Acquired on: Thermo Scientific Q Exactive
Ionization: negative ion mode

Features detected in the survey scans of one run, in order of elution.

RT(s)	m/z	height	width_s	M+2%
948	96.933	3.1e5	4	-
949	105.038	3.0e5	9	-
950	97.007	3.2e5	9	-
950	97.001	7.9e5	2	-
950	96.940	6.2e5	2	-
951	194.937	3.5e5	66	-
952	143.071	2.1e5	15	-
952	96.939	9.6e5	16	-
952	97.005	2.6e5	7	-
953	97.001	7.9e5	3	-
954	96.933	3.4e5	11	-
954	292.924	1.1e6	48	-
954	122.033	1.8e5	5	-
955	96.961	1.3e6	51	-
955	96.940	8.6e5	4	-
955	87.009	5.9e5	164	-
956	97.000	9.0e5	4	-
956	74.025	2.0e5	15	-
957	254.959	2.0e5	66	-
957	97.006	2.9e5	2	-
957	96.934	2.9e5	3	-
957	412.883	2.9e5	51	-
958	97.000	9.3e5	4	-
959	114.936	1.1e6	2	-
959	97.006	3.4e5	9	-
960	334.880	2.9e5	58	-
960	75.009	9.4e5	181	-
961	96.933	3.4e5	4	-
961	97.001	8.7e5	3	-
962	114.936	1.1e6	5	-
962	96.940	3.4e5	2	-
962	98.972	3.1e5	39	-
963	74.025	1.8e5	3	-
964	98.974	5.5e5	144	-
965	101.024	5.1e5	133	-
965	105.038	3.2e5	13	-
965	74.025	1.8e5	3	-
965	122.033	2.0e5	4	-
966	96.939	9.1e5	7	-
966	96.999	2.3e5	3	-
969	96.940	8.1e5	2	-
970	114.936	8.5e5	2	-
971	122.033	2.2e5	5	-
971	197.895	3.2e5	71	-
972	97.000	8.4e5	1	-
973	114.936	8.9e5	3	-
973	76.970	2.3e5	10	-
973	97.001	8.2e5	1	-
973	96.940	6.7e5	2	-
973	106.041	2.6e5	2	-
974	96.933	3.0e5	8	-
976	96.940	7.1e5	2	-
976	114.936	8.1e5	1	-
976	222.135	2.7e5	23	-
976	143.071	2.3e5	60	-
977	97.000	8.4e5	4	-
977	96.933	2.8e5	3	-
977	97.005	2.0e5	3	-
977	96.938	5.1e5	3	-
978	114.936	7.9e5	4	-
978	129.056	5.6e5	163	-
979	105.038	2.9e5	10	-
980	97.006	2.5e5	4	-
981	97.001	6.0e5	4	-
981	96.933	2.8e5	4	-
982	96.939	7.7e5	7	-
982	114.936	7.3e5	6	-
983	97.006	2.5e5	5	-
983	147.030	3.1e5	19	-
983	115.040	8.8e5	165	-
985	74.025	1.8e5	19	-
985	96.999	7.3e5	4	-
986	97.001	6.3e5	3	-
987	97.006	2.4e5	12	-
988	96.939	7.2e5	5	-
988	74.025	1.8e5	17	-
988	97.000	6.8e5	3	-
991	97.000	6.5e5	2	-
991	254.914	9.7e5	72	-
991	96.940	6.0e5	3	-
992	96.933	2.3e5	2	-
993	97.000	6.2e5	2	-
994	314.881	3.2e5	41	-
996	96.933	2.2e5	5	-
996	96.939	6.5e5	5	-
996	156.005	3.3e5	182	-
996	122.033	2.1e5	10	-
998	96.940	5.8e5	2	-
998	97.007	1.9e5	6	-
999	96.939	5.9e5	4	-
999	105.038	2.5e5	20	-
1000	97.001	5.4e5	2	-
1000	96.933	2.1e5	6	-
1001	252.924	2.9e5	25	-
1001	147.030	2.6e5	7	-
1002	155.063	1.7e5	6	-
1002	274.873	4.4e5	38	-
1002	294.994	1.8e5	23	-
1003	96.939	5.7e5	3	-
1003	195.906	2.8e5	23	-
1003	96.933	2.0e5	1	-
1004	272.884	3.4e5	17	-
1005	156.998	5.0e5	173	-
1005	141.070	1.9e5	1	-
1006	156.001	7.3e5	199	-
1007	96.940	5.2e5	2	-
1007	97.000	5.3e5	4	-
1007	95.980	3.9e5	151	-
1007	235.954	2.9e5	3	-
1008	140.962	3.7e5	1	-
1008	100.986	2.9e5	3	-
1008	96.933	1.9e5	4	-
1008	96.977	2.4e5	10	-
1009	96.939	5.0e5	5	-
1009	76.970	3.2e5	35	-
1009	96.933	1.8e5	2	-
1010	114.980	2.3e5	9	-
1010	112.986	7.5e5	202	-
1010	157.006	2.0e5	55	-
1010	97.000	4.7e5	2	-
1010	127.997	1.9e5	2	-
1010	125.900	1.7e5	3	-
1011	95.980	3.2e5	7	-
1011	158.970	2.9e5	11	-
1011	140.952	8.5e5	3	-
1011	120.038	5.9e5	348	-
1011	120.035	4.0e5	224	-
1011	134.973	2.1e5	8	-
1011	214.940	1.8e5	4	-
1011	156.927	1.8e5	3	-
1012	100.986	6.9e5	6	-
1012	276.950	5.6e5	9	-
1012	125.900	1.8e5	4	-
1012	96.939	3.8e5	3	-
1013	156.928	2.2e5	10	-
1013	141.080	1.2e6	2	-
1013	144.975	4.7e5	10	-
1013	286.917	2.3e5	6	-
1013	201.020	1.8e5	7	-
1013	196.983	6.4e5	14	-
1013	162.960	6.3e5	7	-
1013	220.945	6.1e5	8	-
1013	97.001	3.7e5	10	-
1013	240.947	3.3e5	7	-
1013	228.932	2.3e5	7	-
1014	119.017	1.3e6	2	-
1014	116.973	7.1e5	3	-
1014	188.939	2.9e5	7	-
1014	157.052	1.8e5	4	-
1014	105.989	5.8e5	4	-
1015	258.987	6.4e5	11	-
1015	158.939	2.8e5	3	-
1015	82.003	2.1e5	3	-
1015	262.955	1.4e6	11	-
1015	116.929	1.4e6	7	-
1015	304.940	4.1e5	9	-
1015	310.935	2.7e5	6	-
1015	368.919	2.3e5	7	-
1015	100.986	7.6e5	8	-
1015	302.948	4.3e5	7	-
1015	298.932	8.7e5	11	-
1015	270.943	7.7e5	8	-
1015	235.954	2.0e5	3	-
1015	96.978	1.7e5	4	-
1016	101.981	8.0e5	3	-
1016	179.976	3.1e5	11	-
1016	358.953	2.6e5	7	-
1016	352.946	9.0e5	8	-
1016	200.955	7.6e5	18	-
1016	380.935	6.4e5	10	-
1016	384.951	4.1e5	8	-
1016	232.979	3.7e5	5	-
1016	145.971	3.0e5	3	-
1016	154.947	2.7e5	6	-
1016	172.958	1.3e6	6	-
1016	344.959	1.0e6	14	-
1016	156.998	4.7e5	18	-
1016	330.964	2.4e5	3	-
1016	141.235	2.0e5	5	-
1016	402.917	1.8e5	6	-
1016	195.051	1.7e5	4	-
1017	162.940	3.2e5	3	-
1017	180.977	1.9e5	11	-
1017	134.047	1.7e5	92	-
1017	106.041	1.5e6	1	-
1017	83.025	6.1e5	1	-
1017	109.041	2.6e5	1	-
1017	156.928	2.2e5	11	-
1017	242.965	1.8e5	5	-
1017	247.985	5.7e5	17	-
1017	450.923	2.1e5	5	-
1018	466.954	3.0e5	6	-
1018	248.986	2.2e5	6	-
1018	369.981	1.8e5	9	-
1018	196.994	4.8e5	6	-
1018	82.003	3.2e5	2	-
1018	434.949	6.1e5	12	-
1018	263.150	2.1e5	6	-
1018	101.011	1.8e5	6	-
1019	99.038	3.0e5	9	-
1019	181.089	2.3e5	5	-
1019	116.973	1.3e6	6	-
1019	304.850	4.8e5	4	-
1019	614.930	2.3e5	3	-
1019	106.041	8.7e5	2	-
1019	516.952	7.4e5	13	-
1019	83.025	4.1e5	2	-
1019	462.938	4.1e5	11	-
1019	304.858	3.7e5	2	-
1020	305.198	3.6e5	4	-
1020	180.931	2.8e5	10	-
1020	224.015	1.9e5	7	-
1020	362.988	1.9e5	4	-
1020	530.945	1.7e5	2	-
1020	136.991	2.2e5	196	-
1020	778.935	2.0e5	2	-
1020	223.127	1.2e6	5	-
1020	131.083	6.3e5	5	-
1021	122.022	8.1e5	18	-
1021	120.020	3.2e5	5	-
1021	387.274	2.8e5	3	-
1021	626.943	2.8e5	2	-
1021	138.988	2.0e5	6	-
1021	566.923	1.8e5	7	-
1021	524.939	1.7e5	2	-
1021	557.953	2.1e5	6	-
1021	166.984	6.5e5	9	-
1021	180.042	5.6e5	9	-
1021	227.005	3.8e5	7	-
1021	386.781	3.7e5	4	-
1021	299.006	2.5e5	13	-
1022	78.959	1.5e6	3	-
1022	131.083	6.6e5	1	-
1022	100.010	5.0e5	17	-
1022	262.875	2.3e5	5	-
1022	158.995	1.8e5	15	-
1022	89.024	1.3e6	26	-
1022	182.013	1.3e6	59	-
1022	222.911	1.2e6	2	-
1022	386.943	4.8e5	13	-
1022	494.970	4.8e5	13	-
1022	638.947	3.5e5	5	-
1022	422.969	2.8e5	2	-
1022	674.950	2.7e5	7	-
1022	548.957	2.7e5	5	-
1022	542.968	2.1e5	1	-
1022	529.970	1.9e5	4	-
1022	533.951	1.7e5	4	-
1022	532.983	1.4e6	28	-
1022	197.049	7.7e5	8	-
1022	387.268	4.2e5	3	-
1022	676.965	3.4e5	2	-
1022	99.037	3.0e5	9	-
1022	221.031	2.8e5	2	-
1022	720.950	2.8e5	2	-
1022	263.148	2.6e5	2	-
1022	636.994	2.3e5	2	-
1022	615.954	2.0e5	3	-
1022	659.978	1.9e5	13	-
1022	647.945	1.7e5	2	-
1023	120.017	4.7e5	7	-
1023	82.003	5.0e5	3	-
1023	201.020	2.8e5	7	-
1023	524.967	2.7e5	2	-
1023	223.129	1.3e6	1	-
1023	468.946	5.4e5	19	-
1023	546.473	2.8e5	3	-
1023	109.041	2.0e5	3	-
1023	430.983	1.8e5	5	-
1023	838.955	1.7e5	6	-
1023	304.851	1.2e6	3	-
1023	141.146	7.7e5	5	-
1023	213.086	6.8e5	9	-
1023	265.075	4.3e5	7	-
1023	121.014	3.5e5	5	-
1023	606.970	3.5e5	1	-
1023	480.968	2.8e5	2	-
1023	468.701	1.9e5	3	-
1024	131.083	8.2e5	7	-
1024	141.965	4.5e5	7	-
1024	669.968	1.9e5	5	-
1024	598.955	9.2e5	14	-
1024	180.038	5.7e5	9	-
1024	512.958	3.5e5	3	-
1024	261.979	3.3e5	13	-
1024	412.967	3.0e5	2	-
1024	606.942	2.4e5	3	-
1024	143.999	2.3e5	11	-
1024	763.463	2.1e5	2	-
1024	742.957	2.1e5	6	-
1024	532.925	2.1e5	2	-
1024	386.732	2.1e5	1	-
1024	592.946	2.0e5	3	-
1024	475.950	1.9e5	4	-
1024	504.971	7.6e5	17	-
1024	576.973	5.4e5	20	-
1024	463.969	4.0e5	6	-
1024	639.956	3.3e5	6	-
1024	469.355	2.4e5	3	-
1024	345.220	2.2e5	5	-
1025	680.958	1.2e6	26	-
1025	307.998	4.1e5	5	-
1025	524.968	2.9e5	2	-
1025	677.464	2.5e5	5	-
1025	927.966	2.2e5	2	-
1025	157.053	2.1e5	3	-
1025	78.959	1.3e6	2	-
1025	305.194	1.3e6	6	-
1025	224.999	8.8e5	36	-
1025	471.986	3.8e5	3	-
1025	181.087	3.2e5	12	-
1025	263.149	2.7e5	3	-
1025	729.947	2.0e5	5	-
1025	225.995	4.0e5	9	-
1025	390.001	4.0e5	7	-
1025	483.966	2.6e5	5	-
1025	340.990	2.3e5	6	-
1026	222.891	7.1e5	6	-
1026	387.272	6.5e5	3	-
1026	681.458	2.7e5	3	-
1026	283.961	2.4e5	6	-
1026	606.998	2.4e5	3	-
1026	330.989	2.4e5	6	-
1026	137.028	2.3e5	8	-
1026	534.981	2.2e5	4	-
1026	756.952	2.1e5	4	-
1026	594.962	3.3e5	3	-
1026	139.729	2.9e5	3	-
1026	142.321	2.6e5	6	-
1026	342.979	1.4e6	57	-
1026	658.976	1.0e6	33	-
1026	223.150	6.4e5	9	-
1026	688.974	2.9e5	2	-
1026	505.473	2.7e5	3	-
1026	653.003	2.6e5	2	-
1026	802.954	2.4e5	2	-
1027	762.962	1.2e6	26	-
1027	82.003	5.3e5	4	-
1027	553.960	3.1e5	11	-
1027	468.709	3.1e5	2	-
1027	554.991	2.8e5	4	-
1027	262.877	2.6e5	3	-
1027	387.323	2.5e5	3	-
1027	881.971	1.9e5	2	-
1027	106.041	3.6e5	2	-
1027	180.932	2.7e5	3	-
1027	331.000	2.5e5	7	-
1027	344.811	2.2e5	5	-
1027	305.189	1.4e6	2	-
1027	75.009	7.7e5	20	-
1027	365.964	3.1e5	5	-
1027	570.960	3.1e5	1	-
1027	98.975	2.7e5	5	-
1027	551.976	2.2e5	6	-
1028	521.969	3.6e5	2	-
1028	99.038	3.2e5	9	-
1028	633.979	2.4e5	2	-
1028	304.818	5.8e5	7	-
1028	710.480	4.1e5	4	-
1028	155.033	2.1e5	3	-
1028	722.459	2.0e5	2	-
1028	265.017	4.8e5	14	-
1028	647.972	2.7e5	2	-
1028	295.089	2.6e5	3	-
1028	386.729	2.5e5	3	-
1028	157.054	2.3e5	5	-
1029	140.799	5.6e5	2	-
1029	82.003	5.0e5	2	-
1029	570.986	2.7e5	5	-
1029	799.045	2.4e5	2	-
1029	838.043	2.3e5	4	-
1029	878.961	2.1e5	5	-
1029	223.148	7.3e5	4	-
1029	852.951	4.3e5	3	-
1029	565.969	3.1e5	4	-
1029	615.955	2.4e5	2	-
1029	305.227	6.0e5	5	-
1029	550.949	5.6e5	21	-
1029	387.318	3.0e5	3	-
1029	794.966	2.7e5	7	-
1029	377.092	1.7e5	11	-
1030	714.956	5.5e5	30	-
1030	554.490	4.2e5	3	-
1030	144.024	5.9e5	17	-
1030	557.954	2.0e5	3	-
1030	628.477	4.6e5	3	-
1030	633.980	2.4e5	2	-
1031	291.008	1.2e6	43	-
1031	386.791	7.3e5	4	-
1031	632.952	5.7e5	25	-
1031	803.962	4.7e5	3	-
1031	468.714	3.0e5	3	-
1031	545.972	1.1e6	8	-
1031	778.992	9.3e5	25	-
1031	792.483	4.9e5	2	-
1031	390.001	3.7e5	4	-
1031	345.220	2.8e5	4	-
1031	128.005	2.8e5	3	-
1031	756.541	2.7e5	3	-
1031	636.995	2.5e5	3	-
